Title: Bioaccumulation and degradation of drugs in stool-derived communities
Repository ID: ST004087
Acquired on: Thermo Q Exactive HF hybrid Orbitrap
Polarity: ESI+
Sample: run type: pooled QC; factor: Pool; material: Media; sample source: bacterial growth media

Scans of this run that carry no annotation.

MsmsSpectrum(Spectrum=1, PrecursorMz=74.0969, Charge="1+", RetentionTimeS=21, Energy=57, msms=[
    (51.5496,23),
    (53.6526,25),
    (64.9832,24),
    (74.0969,1000)
])

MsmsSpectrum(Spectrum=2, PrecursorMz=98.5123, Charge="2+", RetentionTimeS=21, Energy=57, msms=[
    (55.9350,314),
    (56.9428,1000),
    (57.9354,76),
    (57.9431,81),
    (67.3635,48),
    (71.6222,58),
    (72.9376,843),
    (73.9382,47),
    (75.2946,49),
    (80.2255,55),
    (84.9571,46),
    (87.0042,301),
    (90.9482,230),
    (95.7401,48),
    (108.9586,47),
    (113.7224,53),
    (113.9640,196),
    (118.4514,61),
    (131.9745,102),
    (134.0176,48),
    (144.6043,46),
    (163.4105,53),
    (184.2832,57)
])

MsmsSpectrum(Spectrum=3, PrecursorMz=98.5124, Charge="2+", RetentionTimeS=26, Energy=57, msms=[
    (55.9350,246),
    (56.9429,1000),
    (72.9377,682),
    (73.0868,97),
    (76.3396,86),
    (87.0043,118),
    (90.9482,129),
    (93.5940,80),
    (108.9591,100),
    (113.9640,141),
    (131.9741,118)
])

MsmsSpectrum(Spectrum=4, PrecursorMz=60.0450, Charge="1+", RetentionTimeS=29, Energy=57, msms=[
    (60.0450,1000),
    (60.0814,13)
])

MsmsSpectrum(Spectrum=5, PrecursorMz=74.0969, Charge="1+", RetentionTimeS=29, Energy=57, msms=[
    (56.0501,27),
    (57.0341,6),
    (57.0705,21),
    (74.0970,1000)
])

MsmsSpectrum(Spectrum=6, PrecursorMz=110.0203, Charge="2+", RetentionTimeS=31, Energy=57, msms=[
    (55.0547,163),
    (65.0392,147),
    (67.0422,680),
    (72.9375,59),
    (80.0499,269),
    (82.0656,1000),
    (83.0491,53),
    (87.0044,578),
    (92.0495,62),
    (94.0290,54),
    (96.0096,67),
    (112.0399,227),
    (113.9640,207),
    (131.9744,137)
])

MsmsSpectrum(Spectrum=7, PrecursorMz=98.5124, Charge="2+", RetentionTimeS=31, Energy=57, msms=[
    (55.0549,108),
    (55.9350,374),
    (56.9428,863),
    (57.9432,92),
    (61.6205,57),
    (70.0657,209),
    (72.7113,70),
    (72.9377,1000),
    (87.0046,73),
    (90.2752,75),
    (90.9481,402),
    (108.9448,65),
    (113.9639,234),
    (131.9742,153)
])

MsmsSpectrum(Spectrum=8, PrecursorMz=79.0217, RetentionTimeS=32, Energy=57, msms=[
    (61.0112,236),
    (62.0191,73),
    (62.9905,39),
    (63.9983,1000),
    (79.0217,959)
])

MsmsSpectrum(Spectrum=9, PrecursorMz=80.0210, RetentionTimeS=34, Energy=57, msms=[
    (62.0106,102),
    (62.0145,288),
    (62.9905,26),
    (63.0184,33),
    (63.0223,85),
    (63.9983,651),
    (64.9976,433),
    (65.0015,546),
    (80.0210,270),
    (80.0249,1000)
])

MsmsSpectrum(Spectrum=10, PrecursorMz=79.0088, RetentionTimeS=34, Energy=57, msms=[
    (61.0113,221),
    (62.0191,71),
    (62.9905,38),
    (63.9983,1000)
])

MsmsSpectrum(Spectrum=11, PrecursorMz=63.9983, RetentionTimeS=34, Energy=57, msms=[
    (56.0133,13),
    (59.9670,93),
    (63.9983,1000)
])

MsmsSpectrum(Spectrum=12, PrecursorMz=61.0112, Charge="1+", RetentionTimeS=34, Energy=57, msms=[
    (59.9670,46),
    (61.0113,1000),
    (61.0403,9)
])

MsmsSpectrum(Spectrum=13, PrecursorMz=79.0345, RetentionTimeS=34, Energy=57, msms=[
    (61.0112,231),
    (62.0190,74),
    (62.9905,38),
    (63.9983,1000)
])

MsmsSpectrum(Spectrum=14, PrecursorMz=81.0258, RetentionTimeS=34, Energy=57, msms=[
    (63.0070,224),
    (64.0149,73),
    (64.9863,40),
    (65.9941,1000)
])

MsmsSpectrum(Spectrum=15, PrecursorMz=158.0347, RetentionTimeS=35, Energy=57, msms=[
    (61.0113,52),
    (62.0146,36),
    (63.9983,289),
    (64.9977,57),
    (65.0017,66),
    (79.0217,1000),
    (80.0209,168),
    (80.0251,638),
    (140.0529,41)
])

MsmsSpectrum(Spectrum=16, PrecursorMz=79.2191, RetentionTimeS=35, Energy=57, msms=[
    (61.0112,219),
    (62.0190,74),
    (62.9905,36),
    (63.9983,1000)
])

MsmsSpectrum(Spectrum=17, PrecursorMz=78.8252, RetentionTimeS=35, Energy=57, msms=[
    (61.0112,227),
    (62.0191,70),
    (62.9905,39),
    (63.9983,1000)
])

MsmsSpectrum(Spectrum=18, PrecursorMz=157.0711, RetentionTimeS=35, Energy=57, msms=[
    (61.0112,50),
    (63.9983,196),
    (79.0217,1000)
])

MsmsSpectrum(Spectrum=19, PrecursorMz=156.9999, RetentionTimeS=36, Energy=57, msms=[
    (61.0112,59),
    (63.9983,228),
    (79.0217,1000)
])

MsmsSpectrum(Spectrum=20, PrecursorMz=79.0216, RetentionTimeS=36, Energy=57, msms=[
    (61.0112,228),
    (62.0191,72),
    (62.9905,40),
    (63.9983,1000),
    (79.0217,889)
])

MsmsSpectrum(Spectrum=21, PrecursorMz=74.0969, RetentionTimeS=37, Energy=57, msms=[
    (56.0502,21),
    (57.0705,24),
    (74.0970,1000)
])

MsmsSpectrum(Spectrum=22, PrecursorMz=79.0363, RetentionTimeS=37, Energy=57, msms=[
    (61.0112,233),
    (62.0190,72),
    (62.9905,39),
    (63.9983,1000)
])

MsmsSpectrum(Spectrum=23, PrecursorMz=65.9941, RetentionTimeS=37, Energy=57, msms=[
    (64.9864,83),
    (65.9941,1000)
])

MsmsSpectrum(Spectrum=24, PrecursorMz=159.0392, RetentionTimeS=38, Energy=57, msms=[
    (61.0112,61),
    (63.0072,64),
    (63.9983,203),
    (65.9941,197),
    (79.0217,1000),
    (81.0175,981)
])

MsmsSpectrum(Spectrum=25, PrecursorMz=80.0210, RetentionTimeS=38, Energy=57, msms=[
    (62.0106,149),
    (62.0145,404),
    (62.9905,36),
    (63.0184,46),
    (63.0224,128),
    (63.9983,1000),
    (64.9977,624),
    (65.0016,786),
    (80.0209,347)
])

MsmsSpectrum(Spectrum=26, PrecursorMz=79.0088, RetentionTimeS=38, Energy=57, msms=[
    (61.0112,226),
    (62.0190,73),
    (62.9905,38),
    (63.9983,1000)
])

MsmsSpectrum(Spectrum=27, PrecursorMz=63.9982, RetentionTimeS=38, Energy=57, msms=[
    (59.9670,80),
    (63.9983,1000)
])

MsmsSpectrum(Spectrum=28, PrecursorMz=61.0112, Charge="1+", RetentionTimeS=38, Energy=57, msms=[
    (59.9671,28),
    (61.0112,1000)
])

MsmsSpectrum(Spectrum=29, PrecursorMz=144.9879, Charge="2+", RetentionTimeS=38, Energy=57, msms=[
    (55.9350,79),
    (61.0113,107),
    (62.0190,1000),
    (62.9296,597),
    (62.9906,46),
    (70.9583,150),
    (71.9300,56),
    (72.9376,166),
    (79.0217,533),
    (88.9147,34),
    (88.9690,42),
    (90.9480,126),
    (103.9557,33),
    (107.4751,58),
    (114.9864,298),
    (116.4799,243),
    (116.9096,123),
    (121.9663,837),
    (123.9917,713),
    (124.4933,35),
    (126.4942,48),
    (132.9965,39),
    (134.9198,397),
    (150.9512,255),
    (152.9306,253),
    (153.9377,33),
    (167.9541,91),
    (168.9619,341),
    (185.9648,281)
])

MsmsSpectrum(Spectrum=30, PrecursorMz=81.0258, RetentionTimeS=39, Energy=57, msms=[
    (63.0070,236),
    (64.0149,75),
    (64.9863,40),
    (65.9941,1000)
])

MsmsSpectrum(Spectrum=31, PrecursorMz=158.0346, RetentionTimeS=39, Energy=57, msms=[
    (61.0112,56),
    (62.0145,34),
    (63.9983,287),
    (64.9977,49),
    (65.0017,64),
    (79.0217,1000),
    (80.0209,163),
    (80.0251,628),
    (95.0495,56),
    (98.0968,37)
])

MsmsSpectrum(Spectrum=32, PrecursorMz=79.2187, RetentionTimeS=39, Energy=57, msms=[
    (61.0112,233),
    (62.0190,73),
    (62.9905,39),
    (63.9983,1000)
])

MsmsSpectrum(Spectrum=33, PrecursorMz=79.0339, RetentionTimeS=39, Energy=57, msms=[
    (61.0112,231),
    (62.0190,75),
    (62.9905,38),
    (63.9983,1000)
])

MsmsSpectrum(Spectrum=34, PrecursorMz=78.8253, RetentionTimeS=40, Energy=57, msms=[
    (61.0112,214),
    (62.0190,70),
    (62.9905,39),
    (63.9983,1000)
])

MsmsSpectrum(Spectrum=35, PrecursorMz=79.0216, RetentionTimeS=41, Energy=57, msms=[
    (61.0112,236),
    (62.0190,78),
    (62.9905,39),
    (63.9983,1000),
    (79.0217,929)
])

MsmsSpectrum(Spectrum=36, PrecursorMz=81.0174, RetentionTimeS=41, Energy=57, msms=[
    (63.0070,255),
    (64.0148,76),
    (64.9863,36),
    (65.9941,1000),
    (81.0175,988)
])

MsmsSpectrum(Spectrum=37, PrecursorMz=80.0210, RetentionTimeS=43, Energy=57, msms=[
    (62.0106,154),
    (62.0145,389),
    (62.9905,30),
    (63.0184,49),
    (63.0224,115),
    (63.9983,1000),
    (64.9977,651),
    (65.0017,817),
    (80.0209,407)
])

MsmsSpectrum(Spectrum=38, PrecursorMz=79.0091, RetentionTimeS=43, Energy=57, msms=[
    (61.0112,223),
    (62.0190,71),
    (62.9905,38),
    (63.9983,1000)
])

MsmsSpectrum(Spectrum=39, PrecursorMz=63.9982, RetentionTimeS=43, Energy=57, msms=[
    (55.3549,19),
    (59.9670,75),
    (63.9983,1000)
])

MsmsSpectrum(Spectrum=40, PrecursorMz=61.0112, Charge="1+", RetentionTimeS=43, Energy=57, msms=[
    (52.8660,11),
    (61.0112,1000)
])
